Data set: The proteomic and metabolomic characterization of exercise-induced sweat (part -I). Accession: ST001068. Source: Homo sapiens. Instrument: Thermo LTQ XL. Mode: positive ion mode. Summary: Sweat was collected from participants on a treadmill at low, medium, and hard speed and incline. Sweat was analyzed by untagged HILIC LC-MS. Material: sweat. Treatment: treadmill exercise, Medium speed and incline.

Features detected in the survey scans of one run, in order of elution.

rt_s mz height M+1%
839 70.065 1.3e5 -
841 75.099 1.2e5 -
842 83.060 1.2e5 -
842 70.065 1.2e5 -
846 90.091 9.7e4 -
848 75.099 1.2e5 -
850 105.042 1.3e5 -
850 139.118 9.8e4 -
851 90.092 8.7e4 -
852 73.076 1.1e5 -
854 73.076 9.6e4 -
855 70.065 1.3e5 -
857 83.060 1.3e5 -
859 75.100 1.2e5 -
859 105.042 1.3e5 -
861 90.091 9.8e4 -
861 186.876 1.3e5 -
865 86.096 1.1e5 -
866 83.060 1.1e5 -
870 75.100 1.3e5 -
871 70.065 1.1e5 -
875 73.076 1.1e5 -
875 139.118 9.5e4 -
876 83.060 1.1e5 -
879 61.039 9.2e4 -
882 83.060 1.2e5 -
884 75.100 1.3e5 -
884 70.065 1.2e5 -
891 186.875 1.3e5 -
892 217.104 1.2e5 -
892 70.065 1.2e5 -
893 75.100 1.1e5 -
894 195.122 1.1e5 -
896 195.123 1.2e5 -
899 70.065 1.1e5 -
900 73.076 1.1e5 -
902 72.080 9.6e4 -
902 195.122 1.3e5 -
902 139.119 1.1e5 -
906 139.119 1.3e5 -
906 70.065 1.1e5 -
911 70.065 8.6e4 -
917 61.039 1.0e5 -
919 70.065 1.1e5 -
923 75.099 1.2e5 -
926 83.060 8.8e4 -
927 186.891 1.2e5 -
930 83.060 1.1e5 -
930 70.065 9.0e4 -
930 186.896 1.0e5 -
933 139.118 9.5e4 -
935 195.123 1.1e5 -
938 83.060 1.2e5 -
947 73.076 7.9e4 -
948 83.060 1.4e5 -
951 86.096 1.3e5 -
953 87.091 1.1e5 -
953 83.060 1.2e5 -
955 70.065 9.1e4 -
956 217.104 9.6e4 -
958 73.076 9.5e4 -
959 83.060 1.3e5 -
960 86.096 1.3e5 -
963 217.105 1.2e5 -
967 86.096 1.3e5 -
967 73.076 8.5e4 -
968 139.119 1.2e5 -
968 70.065 1.1e5 -
970 72.081 8.0e4 -
971 139.119 1.1e5 -
971 70.065 1.1e5 -
971 86.096 1.2e5 -
973 195.122 1.3e5 -
975 86.096 1.4e5 -
975 186.859 1.2e5 -
977 70.065 9.6e4 -
979 70.065 8.4e4 -
980 73.076 8.5e4 -
981 74.060 1.4e5 -
982 195.122 1.2e5 -
982 83.060 1.2e5 -
983 217.105 1.0e5 -
984 73.076 1.0e5 -
985 186.862 1.3e5 -
988 86.096 1.2e5 -
988 195.122 1.3e5 -
989 186.894 1.3e5 -
989 73.076 1.1e5 -
990 83.060 9.1e4 -
990 217.105 1.1e5 -
991 139.119 1.1e5 -
993 87.091 9.8e4 -
995 139.119 8.9e4 -
995 195.122 1.0e5 -
995 124.087 1.3e5 -
995 83.060 1.2e5 -
996 75.100 9.5e4 -
996 217.105 1.1e5 -
1000 70.065 9.8e4 -
1002 195.122 1.3e5 -
